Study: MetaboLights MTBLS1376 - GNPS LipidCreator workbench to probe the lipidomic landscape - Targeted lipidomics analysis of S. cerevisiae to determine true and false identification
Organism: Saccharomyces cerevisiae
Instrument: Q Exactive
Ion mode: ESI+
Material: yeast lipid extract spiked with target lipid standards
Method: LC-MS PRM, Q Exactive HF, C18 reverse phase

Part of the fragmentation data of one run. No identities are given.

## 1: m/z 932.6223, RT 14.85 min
354.671 / 22, 403.210 / 21, 712.018 / 93, 739.463 / 21, 775.510 / 94, 812.517 / 1000, 834.587 / 221

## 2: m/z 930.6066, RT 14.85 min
86.097 / 30, 649.516 / 190, 711.724 / 39, 773.509 / 386, 832.582 / 1000

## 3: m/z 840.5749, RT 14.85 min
86.097 / 143, 146.982 / 88, 635.539 / 24, 657.521 / 216, 781.513 / 1000, 840.587 / 447

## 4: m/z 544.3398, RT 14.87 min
73.900 / 47, 97.939 / 43, 167.091 / 39, 211.772 / 1000, 211.785 / 197, 416.893 / 39, 527.237 / 42, 527.391 / 84

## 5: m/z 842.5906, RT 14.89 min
86.097 / 121, 87.100 / 32, 146.982 / 86, 637.547 / 24, 658.524 / 45, 659.529 / 182, 712.656 / 24, 782.517 / 124, 783.520 / 1000, 842.594 / 508

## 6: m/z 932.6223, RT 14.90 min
108.088 / 48, 162.976 / 51, 401.118 / 49, 469.292 / 49, 481.228 / 57, 651.518 / 59, 667.517 / 65, 695.091 / 57, 713.081 / 262, 775.510 / 61, 812.517 / 1000, 834.590 / 386

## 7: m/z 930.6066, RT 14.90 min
65.022 / 20, 65.061 / 24, 86.097 / 28, 136.170 / 21, 146.982 / 21, 189.848 / 20, 216.036 / 21, 443.240 / 26, 649.517 / 179, 712.772 / 40, 773.509 / 400, 791.034 / 22, 810.587 / 26, 832.582 / 1000, 897.846 / 21

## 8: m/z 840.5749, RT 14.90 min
86.097 / 133, 146.982 / 82, 635.540 / 25, 657.521 / 210, 781.513 / 1000, 840.587 / 461

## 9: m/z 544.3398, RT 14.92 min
54.891 / 49, 63.028 / 62, 119.956 / 44, 143.016 / 53, 149.983 / 49, 211.768 / 594, 211.781 / 1000, 251.959 / 55

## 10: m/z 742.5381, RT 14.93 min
56.047 / 50, 64.934 / 62, 82.103 / 55, 117.057 / 59, 142.948 / 70, 164.008 / 470, 262.189 / 72, 277.082 / 62, 301.905 / 66, 386.250 / 69, 451.364 / 63, 478.276 / 60, 522.097 / 76, 528.779 / 714, 546.788 / 1000, 601.508 / 130, 614.557 / 61, 691.397 / 66, 699.482 / 261, 712.855 / 133

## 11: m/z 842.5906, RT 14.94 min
86.097 / 124, 146.982 / 86, 658.526 / 31, 659.529 / 189, 782.518 / 150, 783.520 / 1000, 842.593 / 491

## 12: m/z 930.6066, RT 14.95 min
64.930 / 24, 65.048 / 27, 86.097 / 37, 108.068 / 28, 131.158 / 24, 380.056 / 27, 437.799 / 29, 649.516 / 238, 712.650 / 54, 773.506 / 443, 810.588 / 35, 819.234 / 26, 832.581 / 1000
